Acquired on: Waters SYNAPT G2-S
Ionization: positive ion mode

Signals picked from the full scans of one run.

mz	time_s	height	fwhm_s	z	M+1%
118.0657	499	5.1e3	16	-	-
134.1180	499	3.5e3	34	-	-
826.9952	499	2.9e3	29	1	30
129.1392	499	2.5e3	29	-	-
473.9351	499	2.1e3	17	-	-
200.1762	499	2.1e3	25	-	-
521.1771	499	1.9e3	16	-	-
701.9861	499	1.9e3	24	-	-
137.0599	499	1.7e3	21	-	-
240.1020	499	1.7e3	24	-	-
295.0007	499	1.5e3	12	-	-
129.1027	499	1.1e3	24	-	-
245.2339	499	1.1e3	17	-	-
819.0238	499	1.0e3	20	-	-
670.0330	499	1.0e3	24	-	-
817.0288	499	8.6e2	20	-	-
275.0113	499	8.3e2	24	-	-
188.1758	499	5.8e2	29	-	-
164.1284	499	5.7e2	32	-	-
270.0103	502	2.9e3	17	-	-
686.0168	502	2.5e3	38	-	-
400.0158	502	2.3e3	29	-	-
800.0380	502	1.3e3	21	-	-
238.0940	502	1.3e3	17	-	-
310.9762	502	1.1e3	29	-	-
793.0391	502	1.1e3	25	-	-
273.0187	506	6.5e3	38	-	-
148.0042	506	5.4e3	42	-	-
770.0717	506	4.8e3	16	-	-
648.0569	506	4.5e3	33	-	-
688.5875	506	3.8e3	21	-	-
707.5621	506	3.3e3	16	-	-
233.1498	506	3.2e3	16	-	-
301.1506	506	3.1e3	16	-	-
290.9874	506	2.5e3	29	-	-
781.0647	506	2.4e3	16	-	-
833.5763	506	2.4e3	21	-	-
718.5537	506	2.3e3	16	1	64
843.5692	506	2.2e3	12	-	-
782.0618	506	2.2e3	21	2	75
503.0621	506	2.0e3	25	-	-
395.0245	506	2.0e3	17	-	-
165.9752	506	1.7e3	33	-	-
601.5259	506	1.4e3	29	-	-
110.0076	506	1.4e3	17	-	-
757.1041	506	1.0e3	12	-	-
781.5593	506	9.6e2	25	-	-
130.0867	511	5.3e3	33	-	-
524.3694	511	4.6e3	26	-	-
167.0820	511	3.9e3	33	-	-
522.3536	511	3.7e3	26	-	-
296.1178	511	3.6e3	17	-	-
132.1026	511	3.2e3	29	-	-
666.3311	511	2.7e3	38	3	92
835.2371	511	1.7e3	49	-	-
806.5667	511	1.6e3	42	-	-
383.1381	511	1.5e3	45	-	-
310.1285	515	6.4e3	26	-	-
520.3372	515	6.4e3	29	-	-
215.1031	515	5.4e3	12	-	-
213.0870	515	4.7e3	26	-	-
240.2321	515	4.3e3	63	-	-
185.0932	515	4.2e3	26	-	-
197.0920	515	3.8e3	22	-	-
544.3370	515	3.5e3	26	-	-
123.0555	515	3.5e3	26	-	-
568.3377	515	3.1e3	29	-	-
758.5678	515	2.4e3	26	-	-
298.1874	515	2.2e3	45	-	-
292.1168	515	2.2e3	17	-	-
580.3168	515	1.6e3	21	-	-
169.0980	515	1.5e3	30	-	-
152.0571	520	5.8e3	12	-	-
188.0921	520	4.9e3	21	-	-
243.0959	520	4.5e3	21	-	-
395.0948	520	4.1e3	17	-	-
251.1134	520	3.8e3	17	-	-
282.1542	520	3.5e3	29	-	-
835.3746	520	3.2e3	17	-	-
483.2223	520	2.7e3	21	-	-
230.1142	520	2.6e3	17	-	-
371.1338	520	2.5e3	22	-	-
359.2612	520	2.3e3	22	-	-
551.3174	520	2.0e3	25	-	-
126.0554	520	2.0e3	29	-	-
268.2634	520	1.9e3	55	-	-
482.2004	520	1.8e3	17	-	-
291.0686	523	5.8e3	17	-	-
219.0976	523	5.4e3	17	-	-
173.0925	523	5.2e3	21	-	-
141.0663	523	5.1e3	17	-	-
316.1363	523	5.1e3	21	-	-
153.0661	523	4.7e3	25	-	-
518.3200	523	4.4e3	21	-	-
407.0761	523	4.1e3	17	-	-
332.1104	523	3.9e3	21	-	-
162.0765	523	3.7e3	30	-	-
610.3578	523	3.2e3	17	-	-
229.1185	523	2.5e3	42	-	-
340.2226	523	2.4e3	21	-	-
